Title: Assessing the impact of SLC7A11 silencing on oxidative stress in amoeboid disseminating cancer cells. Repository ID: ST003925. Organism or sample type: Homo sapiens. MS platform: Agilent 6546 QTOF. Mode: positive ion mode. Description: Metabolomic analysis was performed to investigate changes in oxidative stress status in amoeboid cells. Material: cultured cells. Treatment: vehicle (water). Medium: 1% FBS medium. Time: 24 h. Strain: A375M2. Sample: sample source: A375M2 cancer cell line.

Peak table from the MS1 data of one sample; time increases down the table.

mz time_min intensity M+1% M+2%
1150.356 10.66 5.8e3 79 -
1111.601 10.67 2.5e4 61 18
575.282 10.67 1.3e4 56 -
556.305 10.67 1.2e4 67 -
562.340 10.67 8.9e3 72 -
195.111 10.67 7.7e3 - -
1073.800 10.67 7.4e3 - -
1073.671 10.67 7.3e3 - -
740.460 10.69 3.0e4 42 -
373.212 10.69 1.8e4 38 -
569.310 10.69 1.2e4 - -
613.336 10.69 1.2e4 - -
761.389 10.69 7.9e3 - -
1150.652 10.69 7.4e3 - -
261.129 10.69 6.8e3 - -
415.221 10.71 2.8e4 35 -
824.480 10.71 1.8e4 45 -
423.735 10.71 1.5e4 45 -
434.200 10.71 8.0e3 - -
845.408 10.71 7.6e3 - -
382.187 10.71 7.3e3 - -
133.085 10.71 7.3e3 - -
1073.944 10.71 7.0e3 - -
741.384 10.72 1.3e4 - -
435.218 10.74 3.4e4 20 -
578.317 10.74 1.4e4 60 -
430.262 10.74 9.9e3 - -
623.300 10.74 6.9e3 - -
655.236 10.74 6.4e3 - -
1155.628 10.76 1.9e4 55 26
597.295 10.76 1.5e4 65 -
214.927 10.76 1.3e4 - -
584.353 10.76 1.3e4 51 -
439.228 10.76 1.2e4 - -
575.839 10.76 6.4e3 - -
1155.653 10.76 6.4e3 - -
414.128 10.76 5.6e3 - -
1006.756 10.77 6.4e3 - -
395.224 10.79 1.9e4 44 -
784.485 10.79 1.8e4 51 -
